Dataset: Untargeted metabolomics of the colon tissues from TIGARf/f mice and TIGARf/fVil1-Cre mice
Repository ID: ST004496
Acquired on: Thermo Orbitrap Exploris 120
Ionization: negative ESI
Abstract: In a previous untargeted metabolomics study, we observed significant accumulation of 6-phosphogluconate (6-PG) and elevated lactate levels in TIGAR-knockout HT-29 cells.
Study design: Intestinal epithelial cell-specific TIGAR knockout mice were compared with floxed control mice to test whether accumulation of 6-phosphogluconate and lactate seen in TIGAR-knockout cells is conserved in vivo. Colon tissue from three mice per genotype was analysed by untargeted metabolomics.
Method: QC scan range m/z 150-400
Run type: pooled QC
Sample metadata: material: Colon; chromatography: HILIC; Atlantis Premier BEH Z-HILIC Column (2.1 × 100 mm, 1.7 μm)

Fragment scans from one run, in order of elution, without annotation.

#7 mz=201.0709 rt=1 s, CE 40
201.0717	100
165.0823	16
162.0237	16
132.8279	14
116.9289	17
105.0628	12
83.9331	12
59.0140	70

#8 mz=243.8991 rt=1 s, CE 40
243.9000	15
203.0873	16
202.0788	15
201.0718	8
197.9071	17
151.9142	3
119.9247	1
61.9885	100

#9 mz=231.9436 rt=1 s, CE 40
207.8669	2
203.0872	45
202.9800	3
202.0788	45
201.0716	25
146.9662	30
119.1265	2
107.1067	2
80.0631	2
61.9885	100

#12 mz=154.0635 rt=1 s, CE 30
154.0635	100
89.7985	64
84.0751	70
57.3347	59

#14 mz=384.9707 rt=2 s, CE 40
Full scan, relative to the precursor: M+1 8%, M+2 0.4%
203.0867	100
202.0788	95
201.0719	40
102.0760	5

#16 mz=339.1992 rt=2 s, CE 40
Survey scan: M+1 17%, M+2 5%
339.2002	100
203.0862	94
202.0788	94
201.0712	33
198.1323	5
184.0203	5
183.0125	39

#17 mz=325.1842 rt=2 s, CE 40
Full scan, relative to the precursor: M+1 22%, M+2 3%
325.1848	95
203.0862	90
202.0788	100
201.0715	42
183.0119	35
70.0803	5

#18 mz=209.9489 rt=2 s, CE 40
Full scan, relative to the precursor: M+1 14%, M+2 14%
209.9487	28
203.0870	74
202.9774	6
202.0788	92
202.0556	9
201.0711	33
84.9907	18
76.0887	5
61.9884	100

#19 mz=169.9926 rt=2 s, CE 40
150.1766	92
134.8658	100
109.6520	87
85.0047	93
51.7482	80

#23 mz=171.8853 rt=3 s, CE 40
151.1444	30
125.8923	95
83.0252	56
61.9886	100

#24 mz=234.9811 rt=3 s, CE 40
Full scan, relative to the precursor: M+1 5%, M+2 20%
234.9818	10
206.9058	5
203.0866	90
202.0788	100
201.0712	31
168.9898	16
59.0139	38

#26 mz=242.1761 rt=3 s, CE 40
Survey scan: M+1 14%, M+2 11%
242.1763	15
225.1485	5
203.0867	88
202.0788	100
201.0699	30
61.9886	5

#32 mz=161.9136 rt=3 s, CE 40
161.9141	16
117.9291	15
115.9207	100
103.9511	9
80.9363	9
77.9211	9
61.9885	17

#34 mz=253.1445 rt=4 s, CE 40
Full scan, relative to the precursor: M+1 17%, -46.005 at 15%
209.1555	5
203.0869	83
202.1029	6
202.0788	100
201.0717	34

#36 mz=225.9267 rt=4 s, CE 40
225.9265	7
203.0871	94
202.9768	5
202.0788	100
201.0712	41
143.9922	4
141.9683	3
61.9884	59
54.9409	4

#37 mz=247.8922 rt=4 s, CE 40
203.0872	92
202.0788	100
201.0714	34
167.8826	3
152.9098	3
94.8875	4
61.9885	27

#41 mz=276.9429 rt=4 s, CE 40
256.0981	4
246.0655	3
203.0870	100
202.0788	85
201.0719	40
194.9409	7
176.9297	11
168.0523	3

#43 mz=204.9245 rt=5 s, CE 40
203.0873	96
202.0788	100
201.0711	41
199.7912	4
146.9659	4
119.9471	7
61.9884	18

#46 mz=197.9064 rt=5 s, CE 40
125.9871	26
101.1176	26
101.1091	26
61.9885	100

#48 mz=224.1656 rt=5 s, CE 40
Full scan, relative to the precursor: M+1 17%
224.1651	19
203.0869	100
202.9749	4
202.0788	98
201.0714	39
61.9884	9

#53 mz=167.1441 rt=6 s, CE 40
70.6861	93
56.7308	88
55.1331	86
50.1519	100

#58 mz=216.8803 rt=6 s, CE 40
203.0869	100
202.9784	4
202.0788	94
201.0717	34
174.9931	15
170.8878	7
61.9883	16
59.0139	54

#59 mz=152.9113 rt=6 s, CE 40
77.4914	100
70.3827	97
54.0232	89

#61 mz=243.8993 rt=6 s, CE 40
243.8994	14
203.0871	26
202.9771	1
202.1028	1
202.0788	24
201.0718	9
197.9065	20
151.9139	2
119.9239	2
61.9884	100

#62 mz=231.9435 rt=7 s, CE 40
203.0872	74
202.9760	3
202.0788	81
201.0715	23
146.9660	30
61.9884	100

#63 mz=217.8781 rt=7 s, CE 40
203.0869	100
202.1029	6
202.0788	100
201.0719	38
171.8858	13
125.8928	10
61.9882	6
59.0142	3

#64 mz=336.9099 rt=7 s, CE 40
255.2339	10
254.9082	18
203.0868	86
202.9785	4
202.0788	100
201.0717	34
96.9604	4
96.8615	2
84.9625	3
71.0632	3

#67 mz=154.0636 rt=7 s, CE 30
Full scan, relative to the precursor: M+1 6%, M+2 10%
154.0630	100
139.0408	58
112.0513	68
88.0010	55
70.9182	51

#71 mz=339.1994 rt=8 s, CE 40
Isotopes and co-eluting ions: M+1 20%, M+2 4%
339.2001	77
321.8099	3
256.9041	3
203.0866	97
202.0788	100
201.0720	31
184.0198	4
183.0123	31

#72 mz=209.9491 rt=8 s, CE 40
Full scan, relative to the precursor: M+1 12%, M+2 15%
209.9486	17
203.0867	90
202.0788	100
201.0712	27
84.9908	9
61.9883	54
